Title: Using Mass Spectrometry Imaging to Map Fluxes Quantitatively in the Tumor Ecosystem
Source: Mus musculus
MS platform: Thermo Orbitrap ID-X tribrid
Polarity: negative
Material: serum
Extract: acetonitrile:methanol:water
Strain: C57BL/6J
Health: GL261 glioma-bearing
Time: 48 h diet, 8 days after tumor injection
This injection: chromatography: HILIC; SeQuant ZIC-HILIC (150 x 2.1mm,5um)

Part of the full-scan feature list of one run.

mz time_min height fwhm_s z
246.992 6.76 1.4e4 9 -
194.908 6.76 1.3e4 20 -
104.037 6.76 1.3e4 13 -
103.041 6.76 1.1e4 22 -
117.020 6.76 1.1e4 20 -
166.029 6.76 9.8e3 11 -
246.994 6.76 7.4e3 13 -
299.982 6.76 5.3e3 11 -
290.119 6.76 5.1e3 13 -
166.031 6.76 4.3e3 11 -
106.042 6.80 1.1e5 7 -
231.060 6.80 2.4e4 11 -
896.906 6.80 1.8e4 11 2
279.003 6.80 1.4e4 13 1
200.973 6.80 1.3e4 11 -
281.251 6.80 1.1e4 39 -
182.997 6.80 8.2e3 22 -
281.010 6.80 7.5e3 11 -
355.978 6.80 6.3e3 11 -
233.066 6.80 5.6e3 9 -
234.070 6.80 5.3e3 9 -
203.067 6.80 4.9e3 9 -
122.025 6.80 4.0e3 13 -
144.028 6.80 3.5e3 9 -
111.009 6.80 3.4e3 13 -
112.937 6.80 3.0e3 9 -
74.025 6.83 1.3e5 11 -
277.115 6.83 4.9e4 11 -
173.010 6.83 4.8e4 11 1
276.112 6.83 4.1e4 11 -
145.014 6.83 4.0e4 15 -
279.122 6.83 2.8e4 11 -
275.108 6.83 2.7e4 11 -
166.015 6.83 2.6e4 11 -
104.037 6.83 2.0e4 13 -
231.062 6.83 1.5e4 9 -
171.009 6.83 1.4e4 11 -
199.055 6.83 1.3e4 15 -
234.031 6.83 9.4e3 11 -
281.128 6.83 9.0e3 11 -
104.038 6.83 8.5e3 13 -
232.063 6.83 7.6e3 9 -
211.001 6.83 6.8e3 11 -
104.039 6.83 5.5e3 9 -
211.003 6.83 5.3e3 9 -
209.078 6.83 4.3e3 9 -
285.986 6.83 4.2e3 9 -
253.050 6.83 4.2e3 9 -
129.020 6.83 3.9e3 17 -
325.187 6.83 3.3e3 20 -
149.037 6.87 1.3e5 9 -
150.040 6.87 8.8e4 9 -
148.033 6.87 7.4e4 11 -
230.997 6.87 6.0e4 11 1
278.118 6.87 3.3e4 11 -
214.049 6.87 3.0e4 9 1
151.043 6.87 2.8e4 11 -
274.105 6.87 2.8e4 11 -
152.047 6.87 2.2e4 11 -
234.029 6.87 1.6e4 11 -
280.125 6.87 1.3e4 11 -
172.002 6.87 1.2e4 13 -
217.059 6.87 8.2e3 11 -
129.019 6.87 7.6e3 13 -
152.048 6.87 7.1e3 9 -
217.061 6.87 6.6e3 9 -
199.057 6.87 6.3e3 26 -
166.016 6.87 5.8e3 13 -
327.955 6.87 5.8e3 11 -
232.022 6.87 5.4e3 15 -
270.968 6.87 5.2e3 9 -
346.994 6.87 5.2e3 13 -
232.024 6.87 4.4e3 9 -
306.989 6.87 4.4e3 15 -
282.131 6.87 4.1e3 9 -
131.026 6.87 4.0e3 9 -
170.997 6.87 2.9e3 48 -
96.970 6.91 6.5e4 9 -
258.993 6.91 6.2e4 13 1
172.001 6.91 1.8e4 13 -
168.991 6.91 8.4e3 11 -
214.051 6.91 8.2e3 13 -
249.978 6.91 4.4e3 9 -
223.046 6.91 3.0e3 13 -
103.031 6.94 8.4e4 11 -
348.001 6.94 8.1e3 11 -
145.018 6.94 7.4e3 9 -
318.980 6.94 6.8e3 15 -
147.025 6.94 4.4e3 9 -
225.099 6.94 3.7e3 9 -
146.022 6.94 3.5e3 15 -
102.028 6.98 9.9e4 11 -
349.057 6.98 4.8e3 13 -
350.188 7.02 2.1e4 9 -
606.076 7.02 1.8e4 13 1
134.093 7.02 1.6e4 11 -
351.191 7.02 1.5e4 9 -
178.102 7.02 1.5e4 11 -
372.170 7.02 1.2e4 9 -
349.185 7.02 9.5e3 9 -
352.195 7.02 8.5e3 9 -
373.173 7.02 8.5e3 9 -
135.096 7.02 8.2e3 9 -
196.070 7.02 7.4e3 13 -
235.085 7.02 7.1e3 11 -
105.039 7.02 6.7e3 11 -
131.085 7.02 6.5e3 9 -
353.198 7.02 5.7e3 9 -
131.086 7.02 5.4e3 9 -
374.177 7.02 4.9e3 9 -
371.166 7.02 4.7e3 9 -
253.032 7.02 4.4e3 11 -
196.072 7.02 4.4e3 11 -
347.003 7.02 3.7e3 9 -
179.107 7.02 3.7e3 9 -
375.180 7.02 3.0e3 9 -
125.900 7.05 2.6e4 17 -
233.078 7.05 1.1e4 11 -
197.074 7.05 8.9e3 13 -
105.937 7.05 7.4e3 26 -
179.105 7.05 7.2e3 11 -
236.088 7.05 7.1e3 11 -
234.081 7.05 6.0e3 11 -
210.028 7.05 5.9e3 11 -
236.090 7.05 5.8e3 9 -
233.080 7.05 5.6e3 11 -
437.098 7.05 5.5e3 9 -
135.045 7.05 5.2e3 79 -
235.087 7.05 4.7e3 9 -
197.076 7.05 4.6e3 11 -
234.084 7.05 3.9e3 11 -
237.091 7.05 3.7e3 11 -
818.856 7.09 1.1e5 13 2
240.020 7.09 2.9e4 11 1
260.999 7.09 2.5e4 13 1
96.977 7.09 1.5e4 24 -
545.567 7.09 1.5e4 13 3
234.925 7.09 7.7e3 61 -
347.040 7.09 7.4e3 13 -
68.996 7.09 5.9e3 18 -
255.226 7.09 5.3e3 11 -
120.012 7.09 4.8e3 11 -
410.428 7.09 3.2e3 11 -
411.432 7.09 3.2e3 11 -
408.924 7.09 3.0e3 15 2
410.680 7.09 2.9e3 13 -
547.240 7.12 1.2e4 11 3
93.009 7.12 7.2e3 37 -
224.983 7.12 7.2e3 39 -
834.362 7.12 4.0e3 11 1
411.181 7.12 3.8e3 9 -
613.142 7.12 3.8e3 9 -
353.149 7.12 3.4e3 17 -
116.929 7.16 3.7e4 9 -
122.907 7.16 1.0e4 11 -
768.332 7.16 9.7e3 13 2
336.994 7.16 6.8e3 9 -
229.014 7.16 6.7e3 26 -
105.971 7.16 6.0e3 11 -
260.089 7.16 5.9e3 11 -
156.936 7.16 4.1e3 11 -
183.947 7.16 3.7e3 13 -
378.950 7.16 3.3e3 9 -
829.846 7.16 3.3e3 13 2
261.092 7.16 3.3e3 9 -
260.091 7.16 3.3e3 9 -
195.906 7.16 3.1e3 11 -
269.251 7.16 3.0e3 24 -
96.960 7.20 5.3e4 13 -
174.947 7.20 3.4e4 11 -
116.929 7.20 3.4e4 13 -
140.012 7.20 2.1e4 11 -
234.914 7.20 1.5e4 11 -
252.924 7.20 1.2e4 11 -
254.912 7.20 1.1e4 24 -
234.916 7.20 8.8e3 11 -
252.926 7.20 8.7e3 11 -
105.970 7.20 8.5e3 13 -
254.914 7.20 8.2e3 29 -
236.902 7.20 5.9e3 11 -
93.034 7.20 5.1e3 20 -
330.902 7.20 5.0e3 11 -
312.891 7.20 4.0e3 40 -
140.917 7.20 3.8e3 31 -
356.860 7.20 3.1e3 31 -
115.004 7.23 5.6e4 7 -
426.022 7.23 1.8e4 11 -
216.981 7.23 1.4e4 13 -
216.983 7.23 6.5e3 15 -
276.894 7.23 6.4e3 35 -
314.879 7.23 5.1e3 29 -
194.947 7.23 3.9e3 38 -
333.060 7.23 3.4e3 9 -
236.987 7.23 3.0e3 15 -
116.007 7.31 6.8e4 11 -
119.017 7.31 1.8e4 11 -
71.013 7.31 3.1e3 11 -
117.010 7.34 5.9e4 11 -
118.013 7.34 4.4e4 11 -
96.977 7.34 4.7e3 11 -
